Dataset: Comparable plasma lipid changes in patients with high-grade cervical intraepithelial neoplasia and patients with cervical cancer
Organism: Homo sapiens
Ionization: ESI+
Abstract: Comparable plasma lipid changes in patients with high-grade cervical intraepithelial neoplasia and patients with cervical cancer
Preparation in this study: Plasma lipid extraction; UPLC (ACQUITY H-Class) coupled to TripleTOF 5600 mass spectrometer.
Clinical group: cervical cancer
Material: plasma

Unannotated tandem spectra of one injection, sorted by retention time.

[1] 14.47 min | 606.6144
mz: 606.610, 606.617, 606.623, 588.594
abundance: 999, 923, 768, 72

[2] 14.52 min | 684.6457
mz: 684.651, 648.638
abundance: 999, 217

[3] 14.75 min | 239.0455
mz: 239.048, 179.026, 138.003, 89.062, 133.083, 180.997, 120.972, 137.995
abundance: 999, 818, 409, 227, 227, 227, 182, 182

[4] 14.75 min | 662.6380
mz: 644.628, 644.621, 662.638, 662.631, 644.635, 644.642, 662.645, 644.603, 644.610, 614.630
abundance: 999, 680, 680, 641, 521, 439, 435, 241, 241, 82

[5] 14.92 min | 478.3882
mz: 478.383, 478.389, 88.111, 88.113, 88.116, 59.071, 405.269, 123.936
abundance: 999, 919, 686, 608, 553, 53, 50, 28

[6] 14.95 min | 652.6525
mz: 652.648, 652.655, 634.643, 634.629, 634.618, 634.661, 634.604, 634.668, 632.630
abundance: 999, 965, 897, 814, 626, 350, 309, 309, 79

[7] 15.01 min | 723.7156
mz: 723.711, 723.723, 59.063
abundance: 999, 572, 83

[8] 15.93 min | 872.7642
mz: 872.770, 814.659
abundance: 999, 127

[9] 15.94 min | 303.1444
mz: 303.146, 59.071
abundance: 999, 35

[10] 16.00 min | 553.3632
mz: 553.369, 553.356, 59.064
abundance: 999, 548, 98

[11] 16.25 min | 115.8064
mz: 74.098, 72.082
abundance: 999, 63

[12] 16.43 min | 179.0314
mz: 179.029, 179.033, 137.999, 120.973, 120.976, 120.981, 161.995, 162.002, 120.970
abundance: 999, 748, 453, 332, 332, 287, 247, 247, 166

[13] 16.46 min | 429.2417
mz: 429.237, 429.243, 59.061, 301.140, 59.069
abundance: 999, 719, 220, 166, 107

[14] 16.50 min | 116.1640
mz: 74.098, 72.082
abundance: 999, 56

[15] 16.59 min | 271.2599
mz: 271.264, 271.257, 55.058
abundance: 999, 685, 51

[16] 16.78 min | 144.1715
mz: 144.172, 144.175, 102.092, 60.049, 102.089, 74.098
abundance: 999, 878, 293, 235, 235, 115

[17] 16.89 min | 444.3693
mz: 444.375, 427.368, 427.379, 444.369, 444.363, 59.060, 185.116, 427.391, 315.244
abundance: 999, 911, 911, 911, 705, 500, 500, 500, 411

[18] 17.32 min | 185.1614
mz: 185.165, 84.082, 84.078, 126.092, 122.976, 142.944, 143.960, 167.069, 167.963
abundance: 999, 333, 202, 202, 131, 131, 131, 131, 131

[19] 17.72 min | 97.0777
mz: 97.076, 97.078, 97.080, 97.081, 97.077, 97.074, 56.052, 56.059, 80.052, 55.070, 56.048, 56.050, 56.055, 56.066
abundance: 999, 668, 665, 435, 432, 334, 63, 63, 63, 32, 32, 32, 32, 32

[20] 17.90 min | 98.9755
mz: 98.977, 54.991, 58.070, 80.976, 54.035, 55.056, 56.967, 56.977, 57.074
abundance: 999, 140, 68, 68, 34, 34, 34, 34, 34

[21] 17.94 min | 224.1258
mz: 224.128, 224.124, 165.052, 207.157, 121.065, 150.022, 58.071
abundance: 999, 487, 77, 77, 50, 50, 25

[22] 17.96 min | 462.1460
mz: 445.118, 462.143, 462.153, 445.109, 445.127, 445.133, 429.085, 429.091, 429.096, 445.097, 341.002, 341.023, 429.076
abundance: 999, 852, 700, 651, 548, 500, 401, 348, 348, 299, 152, 152, 152

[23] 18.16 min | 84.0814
mz: 84.082, 84.085, 84.060
abundance: 999, 768, 97

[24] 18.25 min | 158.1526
mz: 98.975, 98.980, 97.991, 158.152, 116.071, 140.005, 54.988
abundance: 999, 523, 131, 131, 84, 84, 42

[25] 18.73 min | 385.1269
mz: 59.067, 59.062, 385.127
abundance: 999, 720, 606

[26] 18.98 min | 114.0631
mz: 69.071, 96.079, 96.086, 54.041, 56.047, 60.048, 67.058, 68.055, 69.015, 69.035, 70.071, 72.040, 72.045, 79.055
abundance: 999, 999, 999, 500, 500, 500, 500, 500, 500, 500, 500, 500, 500, 500

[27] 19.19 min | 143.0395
mz: 84.082, 101.007, 101.107, 101.112, 59.064, 82.996
abundance: 999, 430, 430, 430, 277, 277

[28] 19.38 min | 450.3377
mz: 450.334, 450.340, 59.065, 59.060, 367.225
abundance: 999, 594, 162, 108, 108
